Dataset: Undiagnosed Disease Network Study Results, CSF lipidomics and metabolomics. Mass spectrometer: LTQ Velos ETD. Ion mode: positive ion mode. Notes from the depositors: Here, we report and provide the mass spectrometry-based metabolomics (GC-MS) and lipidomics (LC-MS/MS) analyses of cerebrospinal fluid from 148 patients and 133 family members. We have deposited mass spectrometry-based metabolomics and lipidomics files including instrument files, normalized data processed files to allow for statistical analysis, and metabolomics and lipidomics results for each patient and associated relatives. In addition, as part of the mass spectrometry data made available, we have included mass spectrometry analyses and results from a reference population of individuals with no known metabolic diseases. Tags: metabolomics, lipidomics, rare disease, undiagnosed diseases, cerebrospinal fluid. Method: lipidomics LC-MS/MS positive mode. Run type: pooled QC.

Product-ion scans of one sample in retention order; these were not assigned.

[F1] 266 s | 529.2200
[127.0154,39], [128.0184,4], [129.0197,8], [179.0466,5], [189.0310,6], [190.0350,3], [197.0572,13], [198.0608,7], [199.0619,6], [227.0680,65], [228.0713,41], [229.0725,40], [241.0625,8], [242.0656,6], [243.0670,6], [245.0937,18], [246.0969,15], [247.0988,13], [401.2089,24], [402.2119,19], [403.2148,100], [529.2224,17]

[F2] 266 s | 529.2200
[126.9624,6], [129.0224,1], [197.0108,3], [198.0400,1], [227.0106,44], [228.0092,26], [229.0056,19], [245.0623,2], [246.0731,2], [371.1175,1], [372.1214,2], [373.1236,3], [401.2136,29], [402.1999,66], [403.1492,100], [472.0764,4], [473.1330,7], [511.2511,1]

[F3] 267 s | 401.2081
[101.0687,1], [189.0352,27], [241.1055,7], [245.0618,100], [301.1963,5], [345.1818,6], [383.3938,1]

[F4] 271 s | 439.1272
[165.0369,4], [179.0235,2], [195.0060,100], [209.0724,1], [245.0910,2], [259.1917,2], [283.1365,6], [297.1683,1], [313.1246,88], [327.1683,2], [383.0032,44], [421.2123,2]

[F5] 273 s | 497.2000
[127.0153,9], [165.0310,8], [179.0468,8], [181.0259,23], [182.0291,8], [183.0300,6], [195.0417,72], [196.0451,35], [197.0461,27], [283.1093,6], [284.1126,10], [285.1154,6], [313.1198,17], [314.1234,27], [315.1256,20], [369.1824,20], [370.1857,52], [371.1882,50], [439.1284,15], [440.1315,78], [441.1334,100], [497.1963,79]

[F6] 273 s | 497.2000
[195.0271,4], [195.9963,2], [197.1139,1], [314.1244,1], [369.1359,2], [370.1814,8], [371.1380,7], [439.1947,19], [440.1624,92], [441.0677,100]

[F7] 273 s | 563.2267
[127.0158,1], [165.0309,2], [179.0467,2], [181.0260,2], [195.0417,37], [209.0568,1], [245.0943,2], [283.1084,3], [313.1195,7], [369.1822,19], [383.0679,2], [439.1283,76], [495.1909,100]

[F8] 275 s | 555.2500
[255.0929,11], [429.1400,24], [495.1954,41], [496.1362,100], [497.1056,73], [498.1814,3], [499.1273,1], [527.2328,7], [537.0159,5], [555.2546,4]

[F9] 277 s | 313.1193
[83.0473,54], [109.0484,5], [123.1283,4], [138.1226,12], [153.1208,4], [175.0838,27], [180.8758,9], [183.1360,3], [201.1121,5], [225.2204,6], [227.0006,13], [228.0402,3], [231.2568,5], [239.2100,5], [253.1734,4], [257.0596,100], [268.2949,5], [277.2543,7], [281.1306,3], [285.3492,2], [294.2523,4], [295.2133,31]

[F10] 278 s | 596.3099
[209.8554,3], [468.3173,2], [469.1705,2], [495.1374,100], [496.2629,8], [497.2542,4], [503.1859,4], [516.2549,2], [528.2316,8], [533.0823,4], [536.3057,6], [537.3029,4], [539.2754,8], [540.4179,4], [554.7639,4], [561.1183,3], [562.0706,2], [568.9282,3], [577.4007,2], [578.2627,7], [579.2794,9], [587.0376,6]

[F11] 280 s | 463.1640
[189.1247,6], [245.0276,5], [253.1294,8], [257.2117,1], [275.0024,35], [313.1387,2], [351.0370,18], [352.1606,1], [407.0794,100], [408.1286,2], [445.3600,2]

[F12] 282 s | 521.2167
[123.0880,15], [135.1392,14], [159.0959,15], [220.1678,21], [303.1159,64], [311.3152,29], [313.3463,13], [401.2737,39], [403.2617,24], [419.4341,20], [425.2542,16], [447.1858,15], [452.3377,22], [460.1951,33], [465.8741,28], [478.6993,14], [479.3462,29], [485.2963,34], [487.2848,16], [501.3585,14], [503.3483,100], [506.2257,26]

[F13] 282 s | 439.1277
[164.9872,3], [189.0840,1], [195.0187,100], [245.0701,2], [259.0927,3], [297.0819,2], [313.1082,13], [327.1444,2], [383.0876,28], [421.3416,1]

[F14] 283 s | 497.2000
[112.9997,3], [165.0310,12], [166.0344,4], [167.0359,3], [181.0260,4], [189.0307,3], [195.0417,100], [196.0451,50], [197.0461,40], [245.0938,6], [246.0974,5], [247.0987,5], [314.1239,3], [315.1259,3], [370.1856,5], [371.1884,7], [384.0698,3], [385.0714,4], [439.1274,5], [440.1316,38], [441.1335,80], [497.1966,44]

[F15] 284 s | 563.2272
[91.9261,5], [112.9009,5], [195.0416,24], [221.7784,6], [313.1167,6], [335.1408,4], [369.1824,24], [426.3174,5], [439.1285,69], [495.1906,100]

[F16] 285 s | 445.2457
[98.0033,5], [104.9086,5], [110.0151,4], [110.8449,5], [145.1044,11], [300.1450,20], [319.2028,19], [354.8575,4], [439.1042,5], [445.2432,100]

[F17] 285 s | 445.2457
[221.0893,25], [235.0396,11], [291.2108,12], [305.3401,18], [315.1801,20], [319.1215,50], [333.1220,20], [341.0695,18], [355.4107,13], [357.2125,10], [361.3411,13], [374.4421,50], [376.0532,12], [377.1668,17], [385.2159,41], [389.2887,10], [404.3271,22], [409.4533,29], [413.4665,22], [427.2903,100], [428.1986,39], [429.1083,100]

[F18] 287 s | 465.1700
[147.1169,11], [148.1203,13], [163.0154,4], [189.0312,5], [245.0938,5], [246.0970,5], [275.0080,66], [276.0115,33], [277.0125,8], [351.0395,4], [352.0428,7], [407.1022,3], [408.1057,13], [465.1700,100]

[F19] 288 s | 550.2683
[219.2538,24], [237.1436,22], [238.1685,11], [313.2832,10], [356.9736,10], [380.2327,7], [463.4971,18], [464.3723,9], [475.3914,7], [478.2509,8], [489.9942,9], [491.8241,29], [493.0644,21], [504.7223,9], [512.1733,15], [514.0438,21], [528.1057,13], [531.4797,24], [532.2177,23], [533.3558,28], [541.8982,20], [550.2682,100]

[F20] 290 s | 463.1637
[147.0828,3], [163.1457,3], [179.0390,2], [189.0431,9], [197.1686,2], [245.0942,8], [253.0222,13], [257.1467,2], [274.9792,61], [275.9556,3], [313.2930,3], [350.9756,25], [365.2988,2], [402.7797,1], [407.0698,100], [408.1252,4], [445.4224,2]

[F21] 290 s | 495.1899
[112.9996,2], [127.0153,5], [165.0310,11], [179.0466,2], [181.0260,6], [189.0310,5], [193.0624,3], [194.0658,2], [195.0416,100], [209.0574,1], [211.0730,5], [229.0989,3], [245.0936,9], [283.1091,3], [313.1197,10], [369.1840,19], [383.0653,4], [439.1281,63], [495.1903,31]

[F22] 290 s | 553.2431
[127.0154,3], [129.9575,2], [147.1167,4], [185.1200,2], [193.1088,2], [211.0728,8], [239.0315,56], [253.0471,68], [295.1097,2], [369.2150,8], [371.1256,45], [427.1875,100], [431.0795,2], [439.1310,6], [457.5618,2], [464.9300,2], [472.3737,2], [495.1863,9], [497.1334,25], [538.4324,3]

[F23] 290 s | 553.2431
[252.9957,7], [371.1052,4], [427.1046,51], [493.2967,1], [495.1368,100], [496.1453,3], [497.0756,33], [535.3297,3]

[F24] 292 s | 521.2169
[187.1823,12], [233.2104,24], [293.1857,12], [303.1998,42], [311.7517,17], [401.2497,44], [403.3775,12], [460.2299,20], [462.3092,23], [463.1256,100], [464.3013,9], [473.1369,10], [476.7640,41], [484.3776,18], [485.1182,35], [486.7166,11], [492.2750,8], [503.3077,47], [504.2952,70], [505.1209,25], [512.3615,20], [513.0148,21]

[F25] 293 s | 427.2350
[185.1229,68], [203.0238,20], [243.0162,6], [269.2279,42], [287.1906,20], [297.2426,8], [315.2358,88], [315.9502,8], [320.8420,11], [334.1650,7], [341.3163,14], [343.2332,5], [345.2876,6], [366.8633,9], [369.1860,10], [381.3301,5], [384.7086,6], [386.0700,16], [391.1532,8], [409.3036,34], [410.2662,100], [418.3009,7]

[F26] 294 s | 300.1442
[90.0685,69], [168.0628,18], [176.1524,17], [183.1069,11], [201.9077,11], [203.1097,11], [211.2225,11], [218.2422,12], [222.0804,11], [223.9923,9], [240.1933,28], [241.1475,12], [243.0268,9], [244.0917,40], [254.2160,17], [256.0099,12], [257.3091,12], [258.2586,11], [259.0871,10], [268.2136,15], [282.2285,100], [283.3017,94]

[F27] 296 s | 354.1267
[103.1347,33], [172.1591,11], [175.1169,14], [210.0674,19], [211.1737,10], [218.2198,11], [250.0650,10], [273.2357,13], [279.1941,20], [280.3354,11], [286.2603,15], [291.2099,12], [294.3540,21], [296.1266,11], [308.3341,14], [318.0935,26], [319.2643,33], [322.2636,18], [323.1063,10], [335.2779,29], [336.3306,100], [337.2484,41]

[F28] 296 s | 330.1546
[120.0555,28], [186.1085,100], [207.1799,7], [209.0639,6], [219.1896,10], [220.2553,12], [237.2775,34], [238.2908,14], [256.2535,13], [258.1930,14], [266.2170,31], [269.2594,16], [270.2227,53], [272.2054,11], [274.1103,7], [284.1833,11], [286.2436,8], [294.1548,8], [298.0987,9], [311.1815,57], [312.2971,94], [313.2727,18]

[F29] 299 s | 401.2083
[189.0043,29], [241.0405,6], [245.0468,100], [300.2581,1], [301.2081,5], [343.0739,2], [345.1624,6], [383.2299,2], [401.2102,22]

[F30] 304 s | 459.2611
[193.1941,15], [343.1879,23], [353.2121,23], [356.9759,15], [359.1537,17], [387.0809,19], [398.4386,13], [399.1149,58], [400.0124,22], [401.1702,80], [401.8555,13], [403.2395,77], [413.3499,15], [415.3298,15], [418.1722,26], [423.1377,13], [424.4698,20], [427.4016,18], [431.3557,21], [441.4145,100], [442.2573,86], [450.5527,80]

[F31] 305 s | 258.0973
[90.1018,17], [95.1223,20], [104.1036,17], [133.1641,26], [146.0575,8], [156.0937,12], [173.2186,20], [183.1955,31], [187.1794,16], [198.0591,12], [199.2081,12], [201.1957,18], [205.1329,10], [209.1663,8], [213.1401,17], [216.1293,8], [221.8323,9], [226.2036,13], [230.2187,11], [239.1335,28], [240.2128,100], [241.2045,59]

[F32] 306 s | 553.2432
[423.1770,2], [433.1680,2], [438.9494,3], [484.3648,2], [485.2789,3], [493.1847,11], [494.4763,7], [495.1042,100], [496.2175,2], [496.9839,2], [508.0280,3], [509.1672,4], [511.7861,2], [517.1859,4], [518.0277,7], [519.4565,5], [522.8235,4], [534.2725,7], [535.2849,23], [536.1490,8], [544.1439,6], [544.8387,10]

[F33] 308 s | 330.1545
[73.0302,8], [102.0564,9], [120.1480,43], [186.1310,70], [207.2448,7], [214.0375,5], [217.2024,4], [219.2380,5], [238.2460,21], [253.7818,6], [258.2290,23], [268.3191,25], [270.2817,36], [272.2191,6], [284.2420,5], [287.3071,6], [295.1191,5], [298.2359,15], [302.2041,5], [311.3116,43], [312.1955,100], [313.3328,19]

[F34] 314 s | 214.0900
[99.0963,17], [114.1001,21], [119.1150,5], [128.0753,3], [141.0237,8], [146.1146,19], [149.8560,16], [151.0661,6], [153.0473,5], [158.1652,100], [161.1894,10], [164.1909,10], [169.2202,19], [171.1502,13], [175.9999,18], [177.2163,15], [179.1671,10], [195.0273,15], [197.2480,78], [198.9496,10], [204.8166,35]

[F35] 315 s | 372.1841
[159.1379,2], [162.1405,5], [186.0912,13], [187.2191,3], [254.1781,8], [269.2856,4], [273.2025,3], [296.1302,3], [300.1684,3], [314.1786,4], [315.2242,6], [316.2184,25], [319.3106,12], [327.2123,3], [327.9145,2], [329.3033,4], [336.2184,100], [340.2963,4], [353.2964,3], [354.2782,24], [355.2869,35], [356.0675,3]

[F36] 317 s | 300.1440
[90.0718,36], [106.1286,2], [137.0051,4], [159.0963,3], [190.1537,3], [199.9706,2], [201.9294,3], [213.9791,3], [225.0126,2], [228.2448,2], [230.2623,4], [231.9229,2], [242.1050,11], [255.0703,4], [263.1792,3], [264.0780,10], [265.1071,3], [266.2493,4], [271.0303,7], [282.2519,33], [283.2249,28], [300.1435,100]

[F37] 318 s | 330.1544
[130.0867,8], [145.1387,15], [148.1207,6], [186.0081,96], [207.0960,15], [208.1664,7], [233.1455,8], [237.2614,25], [238.2395,14], [256.2896,15], [258.0654,35], [269.2293,13], [270.2620,68], [272.2883,7], [274.1308,8], [283.1325,8], [288.2516,10], [294.1324,10], [295.2607,13], [311.3367,28], [312.2689,100], [313.2233,31]

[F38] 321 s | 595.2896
[90.9547,6], [98.8539,5], [111.8947,6], [121.0286,14], [133.0851,8], [213.0548,22], [227.8788,6], [235.1093,8], [280.9024,6], [281.1685,9], [357.1469,14], [409.1069,33], [425.1113,47], [481.1747,100], [539.2318,7]

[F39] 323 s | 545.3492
[127.0151,20], [141.9680,5], [148.0616,6], [151.0999,5], [189.0305,10], [196.0433,6], [210.9996,9], [215.0236,8], [241.0586,7], [245.0336,100], [245.0933,32], [252.7607,5], [280.1597,6], [357.1454,29], [371.1613,12], [419.1738,95]

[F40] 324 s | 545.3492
[211.0933,9], [244.9360,49], [357.1119,19], [414.4784,7], [415.3315,10], [417.0048,6], [419.1743,100], [429.1882,12], [460.1250,6], [468.4930,5], [477.1625,5], [478.3507,5], [485.2630,21], [487.0809,35], [489.1667,23], [507.1251,5], [508.4252,5], [509.0880,11], [510.3637,5], [514.3160,5], [527.3820,36], [528.1559,10]

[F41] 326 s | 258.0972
[84.0894,11], [90.1250,7], [109.0897,17], [111.0530,7], [117.1036,8], [126.9609,9], [138.1053,9], [160.1428,11], [163.2038,7], [183.2313,19], [184.1424,17], [187.1968,19], [197.1074,10], [198.1930,19], [199.1679,12], [200.0407,13], [201.2482,11], [222.2423,8], [226.2583,40], [239.0982,48], [240.1632,100], [241.2515,62]

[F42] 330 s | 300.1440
[90.0588,53], [106.0502,3], [139.1823,7], [146.1693,4], [148.1622,5], [168.1252,7], [179.1609,5], [184.1522,12], [195.1814,3], [213.8784,3], [240.1998,6], [241.2147,24], [243.1177,44], [245.1586,11], [254.1098,12], [258.0018,10], [259.0063,3], [272.2467,7], [281.2783,4], [282.2680,100], [283.2074,46], [291.7690,5]

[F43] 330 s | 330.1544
[119.1332,2], [145.0797,5], [148.0641,2], [186.0879,39], [201.1758,3], [219.1560,2], [237.2815,7], [238.2351,2], [256.3009,5], [258.2108,9], [268.3288,6], [269.2109,8], [270.1360,15], [271.0186,3], [272.1630,2], [283.1309,2], [286.2054,4], [288.3612,8], [294.9832,3], [312.2357,38], [313.1941,8], [330.1501,100]

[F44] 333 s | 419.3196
[95.0854,2], [133.0842,4], [134.0904,3], [135.1000,1], [136.1060,2], [149.0791,3], [150.0854,3], [162.1107,21], [163.1169,43], [173.0790,1], [190.0836,6], [190.1059,2], [191.0897,87], [191.1111,2], [192.0957,100], [208.1158,2], [209.1224,50], [245.0941,1], [372.3097,3], [373.3151,6]

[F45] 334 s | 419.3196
[162.0940,3], [163.1122,6], [190.1331,2], [191.0792,14], [192.0827,14], [208.2111,9], [209.0974,100], [372.2851,6], [373.3020,10], [399.2561,1], [400.3130,16], [401.2948,24], [402.2110,1], [410.7816,3]

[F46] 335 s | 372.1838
[147.0577,11], [162.0689,83], [186.0627,49], [187.1452,20], [223.0402,9], [240.9111,29], [242.0273,16], [255.2404,13], [270.1546,10], [300.1306,17], [301.2007,32], [309.0003,12], [311.2862,10], [312.3205,23], [314.2605,21], [315.1185,26], [316.1675,100], [319.2477,9], [336.1451,59], [337.2786,32], [354.2801,94], [355.2753,72]

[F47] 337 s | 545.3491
[253.0442,29], [328.1292,23], [357.2185,31], [359.0345,30], [387.3255,29], [398.2570,31], [424.2793,13], [428.3628,14], [429.3284,26], [443.1235,16], [444.8480,34], [463.1916,16], [484.1889,14], [485.1715,24], [487.0257,27], [498.1883,29], [502.3748,28], [509.0374,21], [510.0681,26], [526.7361,100], [528.5281,37], [529.1516,15]

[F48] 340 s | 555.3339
[229.2129,14], [265.0221,16], [320.2097,24], [443.2408,16], [457.2030,17], [465.3438,31], [476.2802,21], [483.0529,23], [487.3098,38], [495.2105,77], [496.2562,23], [497.2014,75], [498.1180,19], [519.2161,23], [523.2918,18], [525.3920,15], [536.6673,39], [537.3474,100], [538.3317,46], [546.8188,89], [549.6164,19], [552.4461,14]

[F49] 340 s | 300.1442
[117.1182,14], [129.1055,9], [151.9324,6], [165.1370,6], [168.1098,6], [183.1923,9], [195.2238,5], [209.9568,9], [237.2269,14], [238.1443,4], [240.0677,27], [241.2213,9], [253.1514,10], [264.0937,6], [268.2256,20], [269.2384,6], [270.2716,5], [272.3000,18], [273.3263,10], [281.1793,10], [282.3222,100], [283.2855,98]

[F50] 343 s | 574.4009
[133.0857,45], [143.0954,35], [182.8878,26], [184.9188,27], [222.9286,36], [245.0148,30], [297.7317,27], [302.1987,33], [347.0592,31], [366.0561,33], [380.1532,27], [435.2648,28], [516.2324,100]

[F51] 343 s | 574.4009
[319.3468,11], [329.2805,10], [334.9803,9], [417.3721,11], [432.3088,16], [488.3986,19], [489.3182,9], [515.1594,16], [516.3235,45], [517.4247,9], [520.4897,11], [524.7966,24], [529.6661,11], [532.1711,11], [536.0647,10], [538.3563,17], [539.3892,12], [548.3652,9], [556.3685,95], [557.3157,100], [565.1566,35], [565.8926,19]

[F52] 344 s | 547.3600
[135.0193,2], [207.8040,2], [219.1716,2], [237.1743,4], [273.9192,2], [280.1905,2], [359.0019,2], [404.2634,2], [429.0004,2], [431.0413,1], [474.7163,6], [475.3643,11], [487.2712,15], [488.3230,5], [489.2234,6], [490.7424,3], [511.1111,5], [528.3462,2], [529.2727,41], [530.2724,48], [538.0829,100], [538.7925,27]

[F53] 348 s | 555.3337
[129.0069,23], [133.0358,20], [273.3329,30], [311.1363,19], [428.3831,23], [457.1810,19], [465.3799,31], [469.1167,17], [487.2954,62], [489.0922,19], [495.1898,54], [496.9248,51], [512.6611,28], [517.2546,18], [532.3605,18], [536.3988,30], [537.4765,49], [538.3054,100], [547.1583,28], [548.1229,37], [549.6907,21], [551.9771,18]

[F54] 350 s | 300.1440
[109.0785,6], [137.0788,10], [161.0878,13], [168.0723,24], [169.0995,7], [180.0373,7], [199.0534,6], [202.1289,5], [222.1898,7], [225.2851,5], [239.9927,21], [244.2697,6], [256.1581,10], [259.1781,7], [264.1157,20], [271.1674,5], [272.3135,23], [280.0180,6], [281.1572,14], [282.2191,96], [283.2278,100], [285.1909,8]

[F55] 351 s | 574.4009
[325.2361,7], [357.2450,6], [364.2121,6], [384.3384,7], [431.2899,13], [432.4301,10], [487.4634,17], [488.3238,11], [511.2188,9], [514.0624,9], [516.2219,15], [517.3825,6], [518.3358,8], [521.6386,8], [532.2842,6], [538.1874,13], [539.3020,16], [554.2139,6], [555.6207,13], [556.4243,100], [557.4718,52], [565.4279,28]

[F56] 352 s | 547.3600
[237.2726,5], [376.4178,1], [415.4220,2], [429.2306,2], [431.0460,2], [432.3210,2], [475.0931,11], [475.8409,3], [478.3419,1], [487.2880,21], [488.3518,10], [489.2518,5], [491.3130,2], [494.7224,3], [503.4738,2], [512.3643,2], [529.3187,39], [530.4203,47], [531.1968,2], [538.2209,100], [538.8561,29], [539.4772,2]

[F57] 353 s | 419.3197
[95.0853,1], [109.1011,1], [133.0841,5], [134.0904,4], [136.1060,2], [149.0790,2], [150.0853,2], [162.1107,22], [163.1168,47], [190.0835,6], [190.1057,2], [191.0897,87], [191.1111,3], [192.0956,100], [208.1161,3], [209.1223,69], [211.2062,1], [372.3096,4], [373.3151,8]

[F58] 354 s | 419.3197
[162.1815,3], [163.1512,6], [190.1483,2], [191.1453,16], [192.1293,13], [209.1019,100], [372.3010,8], [373.2907,12], [399.4594,1], [400.3533,18], [401.2906,25]

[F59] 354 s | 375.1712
[263.0468,46], [319.1093,100], [375.1722,60]

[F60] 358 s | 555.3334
[243.8042,23], [311.0905,10], [318.1313,23], [327.0713,18], [328.0740,15], [339.1583,11], [381.3140,11], [414.2474,20], [457.4219,14], [465.3581,10], [483.3381,22], [487.2204,100], [495.3184,16], [497.1693,39], [499.3304,11], [512.2826,13], [519.1292,17], [523.3514,18], [537.2269,36], [538.4430,50], [540.5361,39], [547.5263,25]

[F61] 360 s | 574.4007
[143.0745,50], [205.8644,52], [228.2467,55], [242.1439,50], [299.6988,55], [316.7418,64], [331.9477,53], [372.0093,53], [374.6998,51], [375.1451,100], [375.8452,57], [385.8844,52], [415.2040,63], [459.5521,56], [488.0005,57]

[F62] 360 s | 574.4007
[319.7126,38], [415.1980,32], [432.3327,54], [436.3065,27], [469.0548,30], [481.7157,66], [487.2574,52], [488.3920,100], [511.3769,25], [515.3101,78], [516.2889,40], [517.0001,50], [518.3900,23], [531.3884,41], [538.0828,57], [539.0809,62], [545.8635,48], [556.4448,100], [557.3063,59], [558.4806,36], [565.6859,64], [567.6928,27]

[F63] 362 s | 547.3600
[311.1383,3], [323.2652,3], [347.2707,4], [379.1811,4], [417.2397,3], [429.3042,3], [432.3881,3], [487.2171,88], [488.2256,23], [489.1841,9], [490.5204,7], [491.2685,7], [501.9376,4], [505.0670,4], [512.4395,4], [515.4966,4], [517.2712,7], [529.4479,78], [530.4214,100], [531.1033,5], [532.2716,4], [538.6067,25]
